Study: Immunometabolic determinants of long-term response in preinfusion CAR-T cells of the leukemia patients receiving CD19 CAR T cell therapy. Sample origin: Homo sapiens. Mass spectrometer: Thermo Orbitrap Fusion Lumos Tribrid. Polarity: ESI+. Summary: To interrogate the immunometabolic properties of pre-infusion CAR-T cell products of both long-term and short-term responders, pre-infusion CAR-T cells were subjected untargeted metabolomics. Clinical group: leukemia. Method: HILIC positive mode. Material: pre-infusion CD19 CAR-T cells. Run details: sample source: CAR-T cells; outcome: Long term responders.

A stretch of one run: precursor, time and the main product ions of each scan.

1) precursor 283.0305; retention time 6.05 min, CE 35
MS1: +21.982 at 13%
large (above 30% of base peak)	178.2848
medium (5-30%)	56.8235, 120.2142, 138.3132, 152.4351, 156.1653, 168.0039, 212.4818, 233.2631

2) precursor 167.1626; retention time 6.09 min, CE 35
large (above 30% of base peak)	121.0841
medium (5-30%)	104.0575
small (below 5%)	167.1631

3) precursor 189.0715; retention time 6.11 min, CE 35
large (above 30% of base peak)	87.0440, 110.9388, 118.1302, 143.1181, 160.9810, 171.0585, 171.1347

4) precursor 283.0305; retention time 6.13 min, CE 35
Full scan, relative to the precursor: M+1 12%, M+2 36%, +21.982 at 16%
large (above 30% of base peak)	56.1621, 106.7675, 114.7425, 123.3851, 129.7878, 136.5294, 149.6018, 149.6124, 149.6228, 149.6329, 149.6441, 177.0048, 178.2855, 200.9018

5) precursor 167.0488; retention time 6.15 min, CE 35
large (above 30% of base peak)	121.0843
medium (5-30%)	104.0576, 121.1576

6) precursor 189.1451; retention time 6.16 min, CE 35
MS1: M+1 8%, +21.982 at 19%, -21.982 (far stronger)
large (above 30% of base peak)	70.0651, 87.0441, 129.1024, 130.9776, 170.1283, 171.0586, 171.1349, 172.0036, 189.1454
medium (5-30%)	152.1514

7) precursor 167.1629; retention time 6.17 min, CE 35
large (above 30% of base peak)	121.0843
medium (5-30%)	104.0576, 121.1576, 167.1633

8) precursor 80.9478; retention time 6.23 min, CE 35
large (above 30% of base peak)	53.0386, 54.0337, 77.0404, 80.9478

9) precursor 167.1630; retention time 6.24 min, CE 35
large (above 30% of base peak)	121.0842
medium (5-30%)	104.0576, 121.1576, 167.1632

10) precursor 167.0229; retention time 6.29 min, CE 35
large (above 30% of base peak)	121.0843
medium (5-30%)	62.9817, 104.0576
small (below 5%)	121.1577, 167.0231

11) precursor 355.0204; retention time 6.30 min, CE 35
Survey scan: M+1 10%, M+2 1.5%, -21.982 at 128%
large (above 30% of base peak)	189.0051, 355.0209

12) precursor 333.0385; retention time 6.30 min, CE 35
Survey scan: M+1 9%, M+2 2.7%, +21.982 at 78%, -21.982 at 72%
large (above 30% of base peak)	189.0052, 228.9978
medium (5-30%)	333.0391
small (below 5%)	62.9817

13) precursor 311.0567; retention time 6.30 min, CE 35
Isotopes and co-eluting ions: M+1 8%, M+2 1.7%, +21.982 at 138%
large (above 30% of base peak)	189.0052

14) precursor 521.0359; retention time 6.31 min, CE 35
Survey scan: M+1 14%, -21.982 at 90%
large (above 30% of base peak)	189.0053, 521.0370
medium (5-30%)	355.0213

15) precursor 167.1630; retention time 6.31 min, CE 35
large (above 30% of base peak)	121.0843
medium (5-30%)	62.9817, 104.0577, 167.1633
small (below 5%)	94.0733, 121.1577

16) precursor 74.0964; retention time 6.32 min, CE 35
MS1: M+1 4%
large (above 30% of base peak)	74.0964
small (below 5%)	56.0495

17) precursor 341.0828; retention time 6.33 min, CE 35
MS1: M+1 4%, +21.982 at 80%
large (above 30% of base peak)	189.0052, 219.0315

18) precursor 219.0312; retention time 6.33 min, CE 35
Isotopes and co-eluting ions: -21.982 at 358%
large (above 30% of base peak)	219.0315
small (below 5%)	53.5388, 107.1387, 130.2881, 137.5280, 145.7877, 149.5905, 149.6004, 149.6106, 149.6205, 149.6314, 149.6425, 158.6478, 203.9693

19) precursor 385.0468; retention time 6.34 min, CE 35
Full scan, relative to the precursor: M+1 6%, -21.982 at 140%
large (above 30% of base peak)	189.0052, 385.0475
medium (5-30%)	219.0316

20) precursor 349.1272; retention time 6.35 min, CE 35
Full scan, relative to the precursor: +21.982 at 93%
large (above 30% of base peak)	197.0496

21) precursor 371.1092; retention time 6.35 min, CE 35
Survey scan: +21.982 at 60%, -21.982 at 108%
large (above 30% of base peak)	219.0316

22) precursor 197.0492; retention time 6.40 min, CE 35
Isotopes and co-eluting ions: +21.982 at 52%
large (above 30% of base peak)	197.0495
medium (5-30%)	62.9817, 137.1074
small (below 5%)	121.9176, 134.0453, 179.0389, 179.1183

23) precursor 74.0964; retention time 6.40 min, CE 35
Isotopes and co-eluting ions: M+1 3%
large (above 30% of base peak)	74.0964
small (below 5%)	56.0495

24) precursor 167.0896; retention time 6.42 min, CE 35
large (above 30% of base peak)	121.0841
medium (5-30%)	104.0575
small (below 5%)	94.0731, 126.0219

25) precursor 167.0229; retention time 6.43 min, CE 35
large (above 30% of base peak)	121.0842
medium (5-30%)	104.0576
small (below 5%)	126.0220

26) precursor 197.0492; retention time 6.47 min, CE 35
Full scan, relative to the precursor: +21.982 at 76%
large (above 30% of base peak)	197.0494
medium (5-30%)	53.9007, 67.9282, 76.8722, 87.9913, 93.9320, 95.0601, 137.1073, 150.9689, 155.9742, 170.9773, 179.1182

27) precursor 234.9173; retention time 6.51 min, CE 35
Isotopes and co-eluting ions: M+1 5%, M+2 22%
large (above 30% of base peak)	136.9401

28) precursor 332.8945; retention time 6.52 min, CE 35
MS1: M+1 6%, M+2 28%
large (above 30% of base peak)	136.9402
medium (5-30%)	234.9178

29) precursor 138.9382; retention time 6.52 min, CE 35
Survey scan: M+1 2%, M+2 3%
large (above 30% of base peak)	83.0603, 94.0651, 94.9296, 95.0603, 97.0648, 121.0396, 121.0763, 124.0998

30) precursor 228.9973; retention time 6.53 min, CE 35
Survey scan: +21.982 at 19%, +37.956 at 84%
large (above 30% of base peak)	66.7687, 67.5534, 99.1736, 102.0572, 102.7675, 107.8068, 128.3857, 149.5908, 149.6016, 149.6116, 149.6208, 149.6322, 178.2845, 228.9978

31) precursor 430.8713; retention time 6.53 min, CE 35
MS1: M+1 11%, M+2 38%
large (above 30% of base peak)	136.9402, 234.9177

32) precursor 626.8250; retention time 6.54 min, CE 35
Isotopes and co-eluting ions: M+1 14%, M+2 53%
large (above 30% of base peak)	136.9403, 234.9177, 332.8947

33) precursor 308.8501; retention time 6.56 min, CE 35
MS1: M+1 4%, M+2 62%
large (above 30% of base peak)	112.8958
medium (5-30%)	136.9403

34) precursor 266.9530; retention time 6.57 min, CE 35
large (above 30% of base peak)	266.9532
medium (5-30%)	62.9104, 63.0456, 152.8137

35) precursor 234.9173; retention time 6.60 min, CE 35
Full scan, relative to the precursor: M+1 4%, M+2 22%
large (above 30% of base peak)	136.9401

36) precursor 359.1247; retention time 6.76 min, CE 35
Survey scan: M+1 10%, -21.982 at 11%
large (above 30% of base peak)	359.1251
medium (5-30%)	341.1138
small (below 5%)	167.1559, 222.0744, 269.2577

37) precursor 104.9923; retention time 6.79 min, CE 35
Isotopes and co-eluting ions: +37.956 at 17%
large (above 30% of base peak)	58.0651, 64.0157
medium (5-30%)	67.9759, 95.0491

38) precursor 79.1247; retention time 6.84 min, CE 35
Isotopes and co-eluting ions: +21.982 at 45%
large (above 30% of base peak)	61.0824, 61.0919, 79.1247
medium (5-30%)	50.7119, 59.0683, 60.0747, 62.0888, 62.0982
small (below 5%)	53.4223, 53.5008, 58.1007, 60.0857, 67.6535, 72.3034

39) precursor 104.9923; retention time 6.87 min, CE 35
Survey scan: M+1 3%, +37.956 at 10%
large (above 30% of base peak)	58.0651, 64.0158
medium (5-30%)	59.0685, 87.0441

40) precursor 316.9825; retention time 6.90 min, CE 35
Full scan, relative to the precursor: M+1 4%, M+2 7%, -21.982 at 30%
large (above 30% of base peak)	169.9860
medium (5-30%)	170.1006, 316.9835
small (below 5%)	214.0457

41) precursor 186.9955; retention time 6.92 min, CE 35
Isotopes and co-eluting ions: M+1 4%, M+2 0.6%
large (above 30% of base peak)	104.9924

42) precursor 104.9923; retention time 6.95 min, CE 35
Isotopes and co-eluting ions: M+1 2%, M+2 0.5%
large (above 30% of base peak)	64.0158, 104.9925
medium (5-30%)	50.7130, 57.5159, 64.7511, 71.4946, 88.7989

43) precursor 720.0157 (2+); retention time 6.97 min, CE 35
large (above 30% of base peak)	186.9959, 268.9993, 433.0059, 515.0091
medium (5-30%)	270.0024, 351.0025, 597.0124, 679.0155
small (below 5%)	434.0092, 516.0126

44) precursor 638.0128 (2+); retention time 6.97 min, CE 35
large (above 30% of base peak)	186.9958, 268.9991, 433.0054
medium (5-30%)	270.0023, 351.0022, 515.0085
small (below 5%)	597.0118

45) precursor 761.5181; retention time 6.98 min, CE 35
large (above 30% of base peak)	104.9925, 186.9959, 268.9993, 433.0059
medium (5-30%)	270.0025, 351.0025, 434.0093, 515.0090

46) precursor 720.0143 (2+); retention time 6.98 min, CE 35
large (above 30% of base peak)	186.9959, 268.9993, 433.0059, 515.0092
medium (5-30%)	270.0024, 351.0025, 597.0125, 679.0156
small (below 5%)	228.9843, 434.0093, 516.0127

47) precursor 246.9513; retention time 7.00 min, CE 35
large (above 30% of base peak)	82.9449, 104.9924
small (below 5%)	186.9960

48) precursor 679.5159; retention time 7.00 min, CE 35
large (above 30% of base peak)	104.9924, 186.9958, 268.9991, 433.0056
medium (5-30%)	270.0023, 351.0022, 515.0085
small (below 5%)	434.0089

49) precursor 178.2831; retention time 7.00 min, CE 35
large (above 30% of base peak)	136.0617
medium (5-30%)	83.9842, 89.9374, 94.9656

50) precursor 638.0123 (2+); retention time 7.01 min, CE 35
large (above 30% of base peak)	186.9957, 268.9989, 433.0052
medium (5-30%)	228.9840, 270.0024, 351.0020, 392.9903, 515.0084
small (below 5%)	434.0089, 474.9935, 597.0114

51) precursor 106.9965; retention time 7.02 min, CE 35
large (above 30% of base peak)	59.2567, 63.4197, 86.4542, 95.9217, 101.5263, 105.3904

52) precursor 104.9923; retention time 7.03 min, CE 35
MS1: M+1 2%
large (above 30% of base peak)	64.0158, 77.9630, 104.9922
medium (5-30%)	53.9776

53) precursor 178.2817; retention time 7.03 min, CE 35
large (above 30% of base peak)	136.0619
medium (5-30%)	81.1133, 102.9316

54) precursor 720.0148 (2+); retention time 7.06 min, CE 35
large (above 30% of base peak)	186.9957, 268.9989, 433.0052, 515.0084
medium (5-30%)	270.0022, 351.0021, 597.0114, 679.0145
small (below 5%)	434.0089, 516.0119

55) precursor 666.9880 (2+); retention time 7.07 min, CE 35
large (above 30% of base peak)	186.9959, 268.9991
medium (5-30%)	244.9446, 266.9266, 284.9372, 326.9479, 366.9404, 448.9435, 530.9465, 594.9391, 676.9420, 758.9448, 840.9471, 922.9493

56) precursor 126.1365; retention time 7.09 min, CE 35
large (above 30% of base peak)	61.0918, 62.0887, 126.1365
medium (5-30%)	108.0444, 117.1298

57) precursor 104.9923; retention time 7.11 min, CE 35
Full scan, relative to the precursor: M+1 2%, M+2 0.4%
large (above 30% of base peak)	64.0157
medium (5-30%)	58.0651, 61.0552, 78.9944, 104.9922

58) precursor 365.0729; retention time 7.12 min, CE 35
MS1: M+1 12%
large (above 30% of base peak)	283.0703

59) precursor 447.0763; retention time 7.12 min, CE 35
large (above 30% of base peak)	283.0703
small (below 5%)	365.0737

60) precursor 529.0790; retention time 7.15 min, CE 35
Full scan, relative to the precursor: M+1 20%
large (above 30% of base peak)	283.0703
medium (5-30%)	365.0734, 447.0769
